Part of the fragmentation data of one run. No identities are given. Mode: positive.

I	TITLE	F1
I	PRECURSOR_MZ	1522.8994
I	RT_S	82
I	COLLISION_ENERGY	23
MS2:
150.6776;0.852
214.8750;0.818
619.6277;0.937
703.6898;1.000
828.2294;0.995
971.4912;0.849
1084.0582;0.897
//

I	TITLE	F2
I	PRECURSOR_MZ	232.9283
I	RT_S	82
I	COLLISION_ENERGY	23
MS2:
94.0650;0.743
102.8672;1.000
204.1759;0.992
//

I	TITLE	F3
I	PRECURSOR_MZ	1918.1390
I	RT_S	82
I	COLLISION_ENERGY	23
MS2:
162.2630;0.805
163.6314;0.754
166.5712;0.863
228.4709;0.787
235.5350;0.798
423.3353;0.856
937.5436;0.772
1010.3843;0.814
1481.5065;1.000
1832.7826;0.973
//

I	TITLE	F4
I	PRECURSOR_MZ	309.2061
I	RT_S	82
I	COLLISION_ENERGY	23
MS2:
53.9827;0.995
96.0196;0.807
255.0894;0.869
256.0835;1.000
//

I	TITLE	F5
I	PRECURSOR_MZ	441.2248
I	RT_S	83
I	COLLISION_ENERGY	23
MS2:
55.0402;0.042
76.9319;0.043
84.9641;0.048
107.9200;0.044
141.9822;0.042
143.9742;0.048
241.2841;0.050
245.8697;0.046
310.6983;0.045
441.2248;1.000
//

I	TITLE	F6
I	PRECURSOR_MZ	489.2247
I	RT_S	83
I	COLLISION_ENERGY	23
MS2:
61.0304;0.072
73.0409;0.070
98.9530;0.067
134.1675;0.089
162.9489;0.067
183.1390;0.073
418.9935;0.098
489.2246;1.000
//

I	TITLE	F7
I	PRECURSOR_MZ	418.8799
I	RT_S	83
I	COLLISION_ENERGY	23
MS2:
53.3765;0.949
54.6153;0.896
67.3728;1.000
77.7419;0.801
141.6741;0.841
359.0058;0.790
361.2585;0.834
386.5593;0.786
//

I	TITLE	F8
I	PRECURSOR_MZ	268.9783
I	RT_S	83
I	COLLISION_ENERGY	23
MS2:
85.1804;0.729
102.5726;0.728
104.4480;0.978
109.8546;0.765
125.5275;0.850
153.9042;0.782
158.3571;1.000
228.3152;0.889
//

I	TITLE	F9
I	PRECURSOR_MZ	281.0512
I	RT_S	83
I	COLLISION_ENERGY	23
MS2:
93.1148;0.641
118.1275;0.532
281.0518;1.000
//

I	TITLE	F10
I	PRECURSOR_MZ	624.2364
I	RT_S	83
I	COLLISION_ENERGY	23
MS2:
178.7880;0.379
295.1024;1.000
352.9337;0.383
450.0434;0.392
//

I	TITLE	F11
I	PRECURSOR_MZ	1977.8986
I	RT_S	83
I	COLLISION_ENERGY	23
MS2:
153.6630;0.756
214.4516;0.778
229.7681;1.000
232.8344;0.759
575.7896;0.858
637.5155;0.936
1785.9977;0.859
//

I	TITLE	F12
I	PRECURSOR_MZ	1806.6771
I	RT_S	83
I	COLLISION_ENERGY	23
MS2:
151.8710;0.844
303.6903;0.805
307.5549;0.766
319.8259;0.794
522.5619;0.753
556.7817;0.994
586.6390;0.942
730.0482;0.857
905.5751;1.000
1519.8328;0.825
//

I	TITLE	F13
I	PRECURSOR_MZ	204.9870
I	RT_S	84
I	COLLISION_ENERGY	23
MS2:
52.0200;0.161
58.0900;0.217
65.0493;0.172
88.9784;0.216
89.9422;0.166
110.9084;0.197
113.1430;0.160
136.9696;0.178
182.1105;0.180
204.9870;1.000
//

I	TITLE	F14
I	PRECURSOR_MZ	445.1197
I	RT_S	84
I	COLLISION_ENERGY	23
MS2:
212.1793;0.455
359.0296;1.000
402.9212;0.461
429.0925;0.404
433.0990;0.507
//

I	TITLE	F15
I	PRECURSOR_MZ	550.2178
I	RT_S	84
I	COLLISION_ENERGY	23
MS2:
91.8778;0.853
97.0983;0.845
135.0792;0.675
237.9035;0.759
317.2152;0.863
421.0208;1.000
//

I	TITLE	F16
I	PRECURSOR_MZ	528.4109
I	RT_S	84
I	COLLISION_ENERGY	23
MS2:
142.8989;0.838
183.8128;0.896
250.0848;0.769
339.9978;0.785
359.2176;0.834
461.5381;1.000
//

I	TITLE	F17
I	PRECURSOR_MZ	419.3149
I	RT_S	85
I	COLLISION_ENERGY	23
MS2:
53.6543;0.843
58.2597;0.993
67.8447;1.000
69.1147;0.916
89.3912;0.980
94.2131;0.920
129.6238;0.930
//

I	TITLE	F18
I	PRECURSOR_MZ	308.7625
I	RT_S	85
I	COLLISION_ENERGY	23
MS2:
59.0647;0.172
80.9480;1.000
96.9946;0.237
104.1365;0.192
112.0349;0.210
135.8631;0.214
289.0930;0.200
//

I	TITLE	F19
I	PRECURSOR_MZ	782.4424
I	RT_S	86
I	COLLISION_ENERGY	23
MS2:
256.8205;0.276
374.7338;0.279
430.6966;0.878
432.6935;1.000
488.6566;0.424
490.6524;0.743
548.6104;0.807
550.6078;0.525
606.5684;0.294
608.5645;0.284
//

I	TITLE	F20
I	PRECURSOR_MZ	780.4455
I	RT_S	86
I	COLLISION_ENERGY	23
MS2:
254.8240;0.186
372.7389;0.306
428.7020;0.232
430.6967;1.000
432.6931;0.453
488.6559;0.620
490.6533;0.424
546.6146;0.503
548.6109;0.518
606.5694;0.282
//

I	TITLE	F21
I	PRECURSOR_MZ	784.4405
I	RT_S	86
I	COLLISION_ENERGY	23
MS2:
256.8206;0.224
372.7383;0.186
374.7349;0.255
430.6961;0.392
432.6934;1.000
434.6902;0.541
490.6525;0.618
548.6107;0.401
550.6077;0.632
608.5663;0.267
//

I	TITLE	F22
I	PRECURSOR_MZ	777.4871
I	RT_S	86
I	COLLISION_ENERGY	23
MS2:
206.1093;0.432
254.8240;0.409
312.7836;0.431
370.7413;0.634
372.7390;0.460
428.6979;0.583
430.6962;0.997
486.6556;0.571
488.6563;1.000
546.6126;0.541
//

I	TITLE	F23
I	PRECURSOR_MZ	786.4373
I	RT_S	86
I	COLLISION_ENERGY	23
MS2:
316.7770;0.222
374.7362;0.257
432.6932;0.668
434.6904;1.000
436.6870;0.335
490.6527;0.221
550.6072;0.539
552.6041;0.486
608.5652;0.190
610.5627;0.307
//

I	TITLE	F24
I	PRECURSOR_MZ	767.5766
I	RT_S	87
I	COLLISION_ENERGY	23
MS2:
80.9481;1.000
92.6894;0.682
224.8246;0.755
//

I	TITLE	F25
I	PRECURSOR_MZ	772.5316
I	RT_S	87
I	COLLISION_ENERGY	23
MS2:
80.9480;0.814
108.8889;0.657
108.8936;0.642
221.0860;0.562
225.9907;0.576
233.8255;0.584
239.0950;0.682
299.0651;0.752
424.6792;1.000
519.2507;0.676
//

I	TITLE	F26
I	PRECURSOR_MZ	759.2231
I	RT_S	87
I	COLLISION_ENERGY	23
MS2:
281.0520;0.369
299.0616;1.000
300.0622;0.603
355.0700;0.320
359.0297;0.382
415.0365;0.297
416.0370;0.349
429.0892;0.439
430.0892;0.609
504.1092;0.672
//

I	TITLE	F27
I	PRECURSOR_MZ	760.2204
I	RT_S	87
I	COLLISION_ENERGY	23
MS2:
203.0851;0.634
299.0618;1.000
300.0633;0.503
301.0591;0.468
355.0693;0.324
359.0287;0.328
417.0351;0.423
429.0898;0.503
431.0888;0.406
505.1065;0.463
//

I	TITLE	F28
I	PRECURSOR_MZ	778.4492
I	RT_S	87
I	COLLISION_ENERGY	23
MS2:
254.8237;0.325
370.7407;0.337
372.7381;0.231
428.6998;0.764
430.6963;0.889
486.6595;0.408
488.6551;0.695
544.6185;0.396
546.6134;1.000
604.5726;0.406
//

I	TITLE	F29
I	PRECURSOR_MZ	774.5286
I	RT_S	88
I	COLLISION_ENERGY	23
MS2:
199.0686;0.761
230.2737;0.763
364.7234;0.781
365.9831;0.700
366.7209;1.000
422.3267;0.737
424.6796;0.809
540.5977;0.785
677.1227;0.738
736.4505;0.933
//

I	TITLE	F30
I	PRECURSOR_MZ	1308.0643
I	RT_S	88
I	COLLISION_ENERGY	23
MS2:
778.4464;0.156
780.4449;0.623
782.4417;1.000
784.4385;0.689
786.4344;0.164
954.3167;0.052
956.3178;0.121
958.3139;0.170
960.3125;0.094
1016.2726;0.051
//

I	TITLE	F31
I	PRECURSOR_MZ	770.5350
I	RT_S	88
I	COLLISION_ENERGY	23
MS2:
94.1241;0.936
159.9858;0.957
214.2274;0.975
545.9434;1.000
//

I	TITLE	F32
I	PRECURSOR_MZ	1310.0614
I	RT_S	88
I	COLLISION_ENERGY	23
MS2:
666.5235;0.060
780.4439;0.360
782.4413;1.000
784.4386;0.975
786.4357;0.465
788.4314;0.073
956.3166;0.066
958.3131;0.182
960.3140;0.136
1016.2753;0.060
//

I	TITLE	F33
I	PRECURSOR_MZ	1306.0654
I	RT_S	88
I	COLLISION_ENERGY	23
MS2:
662.5320;0.045
776.4546;0.048
778.4473;0.407
780.4448;1.000
782.4416;0.898
784.4383;0.259
788.4308;0.049
954.3232;0.077
956.3199;0.152
958.3155;0.093
//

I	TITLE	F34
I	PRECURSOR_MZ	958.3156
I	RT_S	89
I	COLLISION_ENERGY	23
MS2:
490.6530;0.353
546.6124;0.377
548.6096;1.000
550.6068;0.639
606.5681;0.374
608.5674;0.667
664.5285;0.734
666.5255;0.979
668.5217;0.448
782.4429;0.506
//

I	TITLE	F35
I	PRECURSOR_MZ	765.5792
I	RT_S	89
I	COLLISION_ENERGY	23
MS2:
267.3240;1.000
415.6840;0.854
491.5106;0.908
//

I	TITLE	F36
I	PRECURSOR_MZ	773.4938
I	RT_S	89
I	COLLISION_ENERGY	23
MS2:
101.9387;0.712
115.9430;0.780
239.0941;1.000
242.2175;0.777
482.2771;0.781
662.2426;0.742
675.7393;0.791
//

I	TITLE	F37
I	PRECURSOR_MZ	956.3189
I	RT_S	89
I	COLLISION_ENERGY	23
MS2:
430.6971;0.330
432.6935;0.406
546.6142;0.557
548.6117;0.941
606.5676;0.567
662.5321;0.424
664.5283;1.000
666.5231;0.607
780.4443;0.366
782.4417;0.400
//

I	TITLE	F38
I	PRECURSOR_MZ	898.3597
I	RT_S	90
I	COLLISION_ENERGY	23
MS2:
430.6958;0.403
432.6947;0.446
488.6544;0.420
490.6517;0.281
546.6127;0.448
548.6105;1.000
550.6069;0.271
604.5742;0.486
606.5704;0.468
780.4430;0.334
//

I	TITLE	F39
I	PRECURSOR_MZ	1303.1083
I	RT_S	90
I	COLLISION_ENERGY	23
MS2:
776.4496;0.072
778.4487;0.417
780.4438;0.809
782.4420;1.000
784.4382;0.706
786.4373;0.238
954.3224;0.141
956.3171;0.269
958.3187;0.164
960.3080;0.076
//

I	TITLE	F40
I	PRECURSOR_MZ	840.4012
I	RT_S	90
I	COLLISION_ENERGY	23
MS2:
256.8208;0.921
430.6989;0.948
432.6958;0.967
490.6526;0.575
546.6161;0.813
548.6123;0.953
606.5685;0.748
780.4464;0.768
782.4437;1.000
784.4374;0.680
//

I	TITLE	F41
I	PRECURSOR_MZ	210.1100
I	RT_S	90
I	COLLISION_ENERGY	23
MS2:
210.1100;1.000
210.1846;0.010
//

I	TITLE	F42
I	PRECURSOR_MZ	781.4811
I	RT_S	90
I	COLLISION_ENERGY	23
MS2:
82.9450;0.263
256.8218;0.274
372.7386;0.365
374.7359;0.403
430.6964;0.735
432.6934;1.000
490.6529;0.717
548.6123;0.664
550.6074;0.399
606.5698;0.397
//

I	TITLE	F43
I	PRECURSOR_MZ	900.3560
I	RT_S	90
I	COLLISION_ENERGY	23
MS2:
430.6969;0.426
432.6954;0.610
490.6531;0.452
548.6119;1.000
550.6082;0.826
608.5635;0.473
664.5282;0.498
666.5233;0.439
668.5184;0.328
782.4417;0.533
//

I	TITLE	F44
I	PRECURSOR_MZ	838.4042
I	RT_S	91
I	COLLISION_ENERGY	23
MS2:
133.9186;0.408
254.8241;0.666
430.6973;0.561
432.6944;0.437
488.6543;0.524
546.6135;1.000
548.6132;0.438
606.5681;0.408
664.5262;0.439
782.4431;0.524
//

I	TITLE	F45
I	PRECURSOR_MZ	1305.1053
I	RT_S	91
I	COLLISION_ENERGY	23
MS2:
778.4456;0.306
780.4450;0.597
782.4415;1.000
784.4389;0.817
786.4340;0.314
788.4360;0.104
954.3228;0.081
956.3198;0.165
958.3166;0.214
960.3154;0.130
//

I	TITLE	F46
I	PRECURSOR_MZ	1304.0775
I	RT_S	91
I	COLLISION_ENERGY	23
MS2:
776.4522;0.107
778.4476;0.640
780.4451;1.000
782.4423;0.463
784.4384;0.171
786.4368;0.139
788.4326;0.056
954.3243;0.166
956.3215;0.128
1014.2707;0.057
//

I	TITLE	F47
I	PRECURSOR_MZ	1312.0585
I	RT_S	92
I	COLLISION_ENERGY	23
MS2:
778.4446;0.059
780.4427;0.148
782.4419;0.634
784.4387;1.000
786.4356;0.780
788.4298;0.271
958.3153;0.089
960.3157;0.124
962.3112;0.121
1020.2664;0.053
//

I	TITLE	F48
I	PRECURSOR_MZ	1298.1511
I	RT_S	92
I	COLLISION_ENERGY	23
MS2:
776.4502;0.216
778.4495;0.234
780.4467;0.754
782.4406;1.000
784.4387;0.721
786.4371;0.310
956.3237;0.268
958.3176;0.339
960.3148;0.115
1016.2740;0.169
//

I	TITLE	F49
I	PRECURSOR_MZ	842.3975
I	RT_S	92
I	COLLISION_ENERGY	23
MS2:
256.8199;0.783
374.7350;0.724
432.6948;0.760
434.6898;0.571
490.6535;0.743
548.6094;0.924
550.6106;1.000
663.6561;0.513
782.4395;0.873
784.4443;0.662
//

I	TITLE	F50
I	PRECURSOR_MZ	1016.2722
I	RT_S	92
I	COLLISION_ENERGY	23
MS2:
430.6957;0.428
548.6122;0.979
550.6073;0.751
606.5700;0.428
608.5684;0.521
664.5287;0.834
666.5264;1.000
780.4462;0.380
782.4460;0.679
784.4398;0.543
//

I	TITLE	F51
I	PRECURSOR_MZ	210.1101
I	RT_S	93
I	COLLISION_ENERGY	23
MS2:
58.0161;0.559
93.9556;0.574
122.6042;0.642
140.5201;0.559
145.6155;0.580
169.5477;0.627
210.1096;1.000
//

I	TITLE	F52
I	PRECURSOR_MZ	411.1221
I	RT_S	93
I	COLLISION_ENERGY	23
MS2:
71.0385;0.083
187.2010;0.088
218.0484;0.269
226.9985;0.078
275.9087;0.088
360.6530;0.079
378.9107;0.142
392.9233;0.093
396.9196;1.000
397.9192;0.161
//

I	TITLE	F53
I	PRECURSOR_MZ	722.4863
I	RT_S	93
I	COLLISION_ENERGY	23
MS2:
254.8236;0.738
256.8210;0.793
370.7409;0.320
372.7383;1.000
374.7358;0.279
428.6996;0.165
430.6955;0.595
432.6923;0.403
488.6546;0.330
490.6526;0.287
//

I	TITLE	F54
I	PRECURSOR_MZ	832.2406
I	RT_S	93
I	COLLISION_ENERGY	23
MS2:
239.0951;0.133
281.0516;0.146
295.1045;0.080
299.0621;0.209
355.0700;1.000
359.0287;0.088
415.0372;0.155
429.0876;0.080
503.1080;0.144
542.5987;0.085
//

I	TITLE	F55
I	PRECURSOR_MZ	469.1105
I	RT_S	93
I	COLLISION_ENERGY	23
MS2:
50.4017;0.019
52.8109;0.016
53.7458;0.018
69.3146;0.019
75.0138;0.017
85.5463;0.016
122.3048;0.018
309.5456;0.017
469.1100;1.000
//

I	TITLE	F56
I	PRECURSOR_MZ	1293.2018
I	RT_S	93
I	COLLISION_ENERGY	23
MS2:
506.1414;0.135
778.4514;0.356
780.4452;0.672
782.4394;1.000
784.4377;0.691
786.4332;0.194
788.4205;0.141
954.3212;0.184
956.3122;0.195
958.3146;0.291
//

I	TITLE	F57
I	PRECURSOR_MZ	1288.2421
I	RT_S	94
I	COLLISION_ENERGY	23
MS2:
697.0001;0.250
778.4476;0.312
780.4454;0.750
782.4429;0.744
784.4406;0.441
786.4345;0.351
954.3173;0.257
956.3194;0.643
958.3160;1.000
960.3096;0.380
//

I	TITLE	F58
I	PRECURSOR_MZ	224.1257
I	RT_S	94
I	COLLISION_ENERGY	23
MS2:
85.9327;0.012
86.9589;0.010
109.9485;0.010
121.1165;0.011
166.0838;0.015
174.8361;0.011
189.0913;0.011
224.1257;1.000
//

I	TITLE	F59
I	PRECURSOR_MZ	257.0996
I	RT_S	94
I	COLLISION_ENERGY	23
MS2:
80.9478;0.085
82.9449;0.022
124.0482;0.015
138.9064;0.016
140.9035;0.015
197.0641;0.018
198.8628;0.018
198.9958;0.022
243.0158;0.063
257.0993;1.000
//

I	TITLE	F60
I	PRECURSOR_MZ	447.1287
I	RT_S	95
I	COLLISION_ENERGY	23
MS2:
67.0298;0.792
89.0008;0.829
301.1234;0.789
341.7274;0.793
361.0260;0.784
387.1681;1.000
//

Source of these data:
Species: Homo sapiens
MS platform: Thermo Orbitrap Exploris 240
Strain: HFF-hTERT fibroblasts
Time: 48 hours post infection
Treatment: mock infection
Material: cultured fibroblast cells
Sample: infection status: Uninfected
Dataset: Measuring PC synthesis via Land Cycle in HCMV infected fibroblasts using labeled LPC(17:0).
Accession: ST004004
